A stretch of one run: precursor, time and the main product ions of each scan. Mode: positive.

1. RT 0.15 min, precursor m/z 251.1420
'61.9685' '46', '73.9825' '49', '89.9825' '91', '92.9696' '51', '104.0709' '138', '106.8792' '44', '125.9059' '47', '147.0815' '89', '148.0777' '526', '186.0935' '81', '203.1072' '210', '204.1038' '999', '207.8074' '74'

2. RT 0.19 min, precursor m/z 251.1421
'62.9142' '56', '89.9820' '83', '104.0707' '182', '109.0708' '65', '111.1073' '75', '114.9863' '59', '117.9602' '51', '125.9049' '102', '126.8759' '64', '137.9951' '70', '139.8540' '76', '143.8710' '92', '147.0815' '228', '148.0775' '855', '158.0089' '69', '174.9883' '56', '203.1072' '237', '204.1039' '999', '210.2536' '65', '210.8186' '67', '229.0995' '72', '248.0742' '54'

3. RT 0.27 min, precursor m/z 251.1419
'72.0448' '45', '78.0768' '51', '89.9817' '75', '98.0686' '61', '104.0707' '204', '115.9811' '62', '136.1077' '49', '147.0808' '102', '148.0775' '676', '151.1715' '64', '154.9215' '46', '158.0424' '57', '164.9144' '75', '174.9107' '51', '175.1154' '56', '178.9438' '59', '186.0930' '98', '203.1073' '229', '204.1036' '999', '207.8000' '76', '220.0664' '58', '228.7495' '58'

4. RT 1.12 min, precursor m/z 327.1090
'89.9833' '29', '98.9845' '37', '174.9925' '34', '206.0337' '274', '224.0444' '165', '251.0003' '98', '257.2768' '20', '281.1021' '999', '284.0670' '84'

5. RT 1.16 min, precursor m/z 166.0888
'84.9600' '999', '86.0948' '20', '86.9715' '20', '89.9820' '26', '102.9707' '56', '112.0563' '22', '121.0652' '23', '125.9865' '457', '130.0671' '61', '143.9971' '384', '148.0777' '25', '162.0078' '53'

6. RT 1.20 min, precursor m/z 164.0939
'74.0574' '63', '81.0610' '66', '91.0961' '65', '125.1601' '58', '125.9087' '73', '136.0766' '101', '143.8748' '66', '164.0935' '999'

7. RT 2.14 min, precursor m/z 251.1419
'55.9060' '72', '60.0848' '65', '60.9125' '76', '78.0039' '65', '87.0725' '76', '89.9787' '141', '98.9840' '84', '104.0709' '173', '107.0896' '81', '118.1560' '73', '129.1420' '77', '141.8632' '71', '143.8824' '90', '147.0810' '138', '148.0776' '839', '159.8184' '79', '174.9386' '67', '181.1364' '75', '186.0938' '94', '192.2402' '63', '201.8104' '78', '203.1072' '234', '204.1038' '999', '207.7954' '122'

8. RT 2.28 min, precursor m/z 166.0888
'84.9597' '999', '89.9794' '28', '102.9703' '44', '125.9863' '422', '130.0670' '48', '139.0866' '275', '143.9968' '395', '148.0774' '25', '162.0076' '42'

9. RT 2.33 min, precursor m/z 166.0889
'84.9598' '999', '89.9791' '28', '102.9701' '38', '125.9863' '430', '130.0670' '52', '139.0866' '282', '143.9967' '347', '162.0074' '60'

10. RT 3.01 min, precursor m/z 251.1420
'71.0166' '103', '73.9702' '67', '84.9335' '72', '104.0707' '182', '104.9700' '59', '117.0627' '59', '147.0814' '143', '148.0778' '791', '186.0940' '167', '203.1077' '267', '203.9775' '64', '204.1040' '999', '207.7942' '105', '228.7398' '59'

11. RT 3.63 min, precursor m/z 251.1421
'76.9579' '65', '84.9338' '71', '89.9823' '76', '104.0712' '227', '113.1400' '60', '145.0886' '71', '147.0815' '148', '148.0778' '685', '154.9026' '66', '186.0933' '87', '203.1078' '206', '204.1042' '999', '207.8083' '101', '227.0505' '75'

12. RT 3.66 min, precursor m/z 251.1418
'76.0956' '59', '87.0945' '54', '88.0383' '72', '89.9818' '96', '95.0864' '70', '104.0711' '174', '112.9995' '70', '143.8681' '67', '147.0818' '222', '147.1478' '70', '148.0778' '735', '153.8125' '69', '159.1321' '55', '186.0940' '129', '203.1073' '177', '204.1041' '999', '207.7999' '86', '210.9008' '67', '215.1192' '81'

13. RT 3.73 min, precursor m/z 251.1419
'70.9683' '55', '71.0076' '57', '71.8872' '46', '80.8938' '56', '89.9806' '120', '104.0710' '173', '147.0816' '154', '148.0780' '601', '151.1757' '53', '165.9906' '74', '180.9926' '46', '180.9957' '46', '185.0972' '64', '186.0938' '87', '200.9179' '55', '203.1076' '198', '204.1041' '999', '207.8021' '88', '210.0814' '58', '226.2102' '75'

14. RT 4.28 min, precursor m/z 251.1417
'62.9849' '70', '64.9286' '60', '79.0016' '67', '89.9793' '125', '98.9209' '76', '102.9085' '71', '104.0711' '149', '109.8647' '70', '110.9362' '89', '112.8693' '62', '114.0120' '72', '119.9681' '69', '126.8761' '103', '136.0737' '65', '140.9903' '60', '147.0816' '155', '148.0778' '762', '151.0391' '120', '199.2293' '65', '203.1079' '183', '204.1040' '999', '207.7995' '91', '208.2081' '69', '216.1034' '82'

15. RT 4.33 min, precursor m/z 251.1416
'55.8925' '74', '59.0362' '55', '60.9063' '48', '67.8913' '56', '71.0168' '69', '91.9654' '55', '104.0706' '153', '110.0038' '61', '120.8732' '54', '123.0690' '53', '127.0049' '60', '131.0690' '62', '147.0818' '127', '148.0778' '638', '151.0393' '108', '163.8124' '76', '186.0934' '99', '194.9172' '63', '203.1076' '212', '204.1041' '999', '207.7980' '99', '212.0599' '65', '225.8309' '59'

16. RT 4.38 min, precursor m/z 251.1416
'63.9442' '56', '89.9458' '77', '91.9783' '66', '104.0710' '142', '142.1498' '75', '147.0813' '127', '148.0778' '691', '148.9220' '83', '151.0391' '114', '168.0085' '56', '168.0126' '59', '203.1075' '181', '204.1041' '999', '207.8001' '110', '211.1837' '61', '232.7954' '78'

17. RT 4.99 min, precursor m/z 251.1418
'61.9885' '53', '68.0887' '59', '89.9790' '92', '104.0711' '167', '120.9265' '58', '136.9907' '54', '147.0816' '141', '147.9982' '65', '148.0780' '709', '148.8757' '54', '151.0399' '126', '165.9857' '67', '203.1083' '218', '204.1045' '999', '207.8072' '84', '212.9613' '56', '224.1042' '63', '225.8051' '69'

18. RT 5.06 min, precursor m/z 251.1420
'55.9056' '66', '68.8881' '62', '70.9548' '56', '71.0167' '84', '89.9815' '135', '104.0710' '188', '109.1503' '58', '134.1434' '60', '147.0814' '152', '148.0781' '716', '151.0391' '162', '186.0937' '107', '201.9138' '64', '203.1082' '302', '204.1043' '999', '207.8078' '130', '228.7368' '73'

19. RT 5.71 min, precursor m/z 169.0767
'53.0596' '39', '70.9143' '37', '84.9601' '112', '91.9367' '37', '92.0224' '42', '113.0029' '38', '142.1394' '36', '142.9168' '44', '146.8313' '36', '147.8904' '40', '169.0765' '999'

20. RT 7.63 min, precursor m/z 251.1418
'55.9029' '75', '58.9641' '59', '63.0791' '51', '65.9116' '62', '68.9478' '64', '74.8944' '57', '89.9870' '103', '90.9861' '61', '104.0712' '148', '114.0649' '69', '135.0282' '67', '147.0822' '174', '148.0783' '660', '154.8604' '77', '159.9221' '62', '162.1387' '70', '171.1408' '68', '174.0560' '229', '194.8367' '67', '203.1079' '247', '204.1046' '999', '204.2247' '69', '205.9911' '86', '207.8117' '117', '245.2363' '68'

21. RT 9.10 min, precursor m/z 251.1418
'61.0163' '52', '64.9944' '58', '89.9875' '81', '104.0712' '192', '146.9351' '64', '147.0823' '118', '148.0782' '732', '174.0559' '68', '186.0939' '117', '203.1082' '230', '204.1045' '999', '207.8087' '118', '233.9174' '64', '244.1647' '62'

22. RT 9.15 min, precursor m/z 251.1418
'56.9475' '46', '57.0810' '43', '58.0572' '52', '87.1211' '47', '89.9866' '81', '104.0711' '174', '118.1525' '55', '125.9016' '57', '147.0818' '183', '148.0781' '697', '163.9236' '67', '170.8388' '51', '176.9849' '55', '186.0943' '109', '191.9334' '45', '203.1081' '182', '204.1044' '999', '207.8100' '92', '218.9392' '54', '228.7555' '72', '233.1905' '47', '233.1962' '45'

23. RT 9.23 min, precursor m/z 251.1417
'55.8987' '62', '78.9020' '45', '78.9118' '57', '84.0825' '48', '89.9881' '76', '91.8929' '54', '104.0712' '131', '126.8777' '65', '128.8661' '49', '145.0214' '63', '147.0820' '161', '148.0782' '685', '177.0144' '53', '186.0942' '93', '203.1077' '228', '204.1046' '999'

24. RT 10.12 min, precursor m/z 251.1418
'64.0795' '73', '89.9887' '103', '90.9473' '71', '104.0712' '221', '147.0817' '169', '148.0783' '561', '148.9160' '67', '186.0942' '68', '203.1084' '220', '204.1047' '999'

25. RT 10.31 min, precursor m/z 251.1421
'64.0947' '66', '71.0168' '84', '74.9583' '67', '81.9232' '55', '89.9862' '103', '95.0982' '68', '104.0713' '169', '106.8961' '72', '122.0896' '93', '124.0271' '68', '147.0814' '149', '148.0782' '751', '203.1081' '226', '204.1046' '999'

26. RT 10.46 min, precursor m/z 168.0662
'84.9348' '21', '84.9602' '999', '89.9848' '24', '102.9707' '49', '125.9868' '422', '143.9974' '354', '162.0081' '58', '168.0662' '146'

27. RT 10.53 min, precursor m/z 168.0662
'84.9602' '999', '89.9857' '22', '102.9710' '38', '125.9868' '440', '143.9975' '303', '162.0079' '49', '168.0662' '142'

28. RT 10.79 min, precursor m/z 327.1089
'89.9858' '68', '98.9847' '76', '116.1560' '39', '168.2096' '38', '174.9929' '114', '189.2303' '37', '191.9206' '45', '206.0342' '258', '207.8166' '58', '224.0446' '201', '227.9734' '42', '230.0534' '49', '232.9210' '40', '245.7800' '44', '251.0010' '178', '257.1393' '38', '281.1027' '999', '284.0662' '183'

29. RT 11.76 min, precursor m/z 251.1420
'59.9795' '56', '67.0462' '61', '79.9840' '63', '89.9887' '94', '104.0711' '170', '104.8642' '66', '126.8777' '69', '148.0780' '590', '166.1794' '75', '171.9731' '80', '179.0053' '77', '184.1892' '69', '190.9853' '71', '203.1080' '209', '204.1045' '999', '207.8079' '119', '221.8741' '71', '222.0287' '75'

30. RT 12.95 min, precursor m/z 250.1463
'55.9130' '50', '55.9676' '39', '79.0077' '59', '84.0062' '47', '84.9807' '44', '89.9898' '57', '102.8944' '44', '115.0595' '40', '118.0159' '63', '118.9893' '40', '122.1463' '50', '125.8998' '48', '126.8779' '63', '140.0283' '54', '147.0815' '81', '148.0781' '254', '148.8431' '48', '157.9957' '47', '173.9115' '43', '182.0501' '999', '188.1987' '47', '194.0502' '334', '198.9269' '38', '198.9297' '38', '203.1086' '171', '204.1046' '284', '207.8089' '74', '228.8592' '53', '239.2048' '41'

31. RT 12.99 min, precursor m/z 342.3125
'89.9905' '90', '100.0760' '153', '101.1263' '49', '110.0808' '50', '120.0891' '51', '126.8782' '94', '128.8404' '47', '135.9985' '52', '139.0890' '49', '141.1708' '57', '143.8614' '61', '174.9102' '57', '204.0953' '49', '207.8146' '73', '214.8590' '54', '226.2172' '999', '227.2204' '107', '229.7856' '57', '230.9113' '52', '243.2438' '135', '254.9229' '56', '264.1432' '49', '284.0669' '222', '299.0611' '53', '305.1832' '53', '312.9842' '54', '314.1872' '139', '315.0058' '53'

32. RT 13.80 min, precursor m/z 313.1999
'89.9923' '26', '200.1653' '103', '207.8079' '22', '271.1525' '999', '272.1558' '118', '277.2177' '26', '284.0675' '48', '313.1998' '27'

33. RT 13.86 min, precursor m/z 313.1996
'89.9920' '37', '200.1650' '99', '210.0546' '23', '271.1523' '999', '272.1559' '123', '277.2176' '37', '284.0668' '81', '288.3552' '20', '298.1841' '20'

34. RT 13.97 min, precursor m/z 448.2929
'111.0267' '52', '125.8968' '60', '136.0625' '999', '191.8396' '52', '204.9692' '61', '207.8096' '100', '277.2169' '207', '278.2212' '62', '284.0675' '209', '295.2279' '218', '329.7402' '86', '389.7059' '136', '389.7498' '55', '389.8078' '60'

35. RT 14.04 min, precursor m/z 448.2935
'125.8985' '56', '129.9817' '48', '136.0625' '999', '166.8791' '45', '186.9083' '48', '207.8096' '46', '242.1391' '46', '249.9809' '54', '266.8483' '52', '277.2170' '211', '284.0674' '153', '289.0394' '50', '295.2275' '184', '341.7995' '48', '351.6543' '43', '389.7017' '89', '389.7330' '94', '418.6511' '55'

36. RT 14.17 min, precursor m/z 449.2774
'125.9064' '66', '133.9575' '57', '136.0629' '78', '137.0464' '999', '177.0187' '70', '179.1732' '56', '207.8130' '122', '277.2171' '133', '284.0670' '250', '288.1307' '53', '294.3127' '54', '295.2276' '537', '314.7770' '67', '330.9703' '55', '335.1684' '83', '340.2448' '58', '351.4195' '66', '354.0897' '61', '373.4421' '75', '389.6519' '69', '389.6986' '165', '418.6715' '81'

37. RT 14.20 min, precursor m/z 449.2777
'110.0466' '50', '111.0772' '49', '118.1541' '39', '123.9966' '49', '126.8783' '68', '126.8910' '56', '129.9078' '47', '137.0466' '999', '143.8649' '71', '171.0305' '58', '197.9453' '57', '198.1499' '53', '204.7590' '59', '207.8105' '90', '211.9400' '52', '255.9132' '54', '257.7536' '50', '277.2169' '133', '284.0670' '252', '295.2274' '527', '312.9099' '53', '315.6889' '53', '366.8934' '52', '373.4289' '77', '389.7030' '118', '389.7617' '67', '418.6529' '85', '431.0150' '62'

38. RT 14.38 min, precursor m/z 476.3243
'143.8667' '32', '144.1102' '30', '164.0938' '999', '165.0971' '46', '166.9448' '25', '166.9491' '26', '189.0896' '36', '207.8106' '45', '227.2398' '30', '257.2500' '34', '284.0672' '115', '293.7950' '31', '329.7380' '45', '338.9937' '27', '349.7947' '41', '350.2655' '41', '368.3375' '30', '389.7085' '70', '416.1967' '33', '418.6609' '33', '448.8106' '36'

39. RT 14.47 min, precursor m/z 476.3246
'125.9064' '46', '128.0653' '30', '143.8723' '28', '150.8364' '31', '156.2007' '24', '164.0938' '999', '165.0972' '65', '168.0389' '25', '222.2235' '28', '222.7800' '26', '250.2144' '30', '277.2164' '82', '284.0668' '116', '295.2271' '38', '300.1300' '32', '311.0122' '31', '318.9679' '30', '334.3426' '25', '348.2796' '36', '352.3891' '28', '354.0146' '43', '373.4470' '36', '386.8027' '28', '389.7067' '40', '394.8440' '30', '408.2401' '30', '415.4365' '26', '418.6739' '39', '448.7975' '49', '460.5142' '30'

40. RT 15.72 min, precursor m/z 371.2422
'125.9139' '28', '126.8791' '24', '145.9223' '21', '180.1284' '21', '250.0070' '24', '250.1534' '23', '254.2487' '84', '266.9879' '24', '269.3062' '23', '275.7491' '25', '278.2532' '23', '284.0671' '100', '301.1694' '25', '306.1991' '21', '322.9195' '25', '323.6698' '21', '329.1945' '999', '329.7727' '38', '330.1981' '158', '335.1885' '37', '336.1471' '21'

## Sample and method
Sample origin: Pseudonocardia
Preparation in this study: Bacterial isolates cultured, extracted, and analysed by LC-MS on a Thermo Exactive mass spectrometer with Dionex UltiMate 3000 U-HPLC.
Study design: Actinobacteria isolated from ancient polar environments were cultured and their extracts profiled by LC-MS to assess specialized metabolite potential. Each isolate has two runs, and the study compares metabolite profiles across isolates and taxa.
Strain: KRD163
Project: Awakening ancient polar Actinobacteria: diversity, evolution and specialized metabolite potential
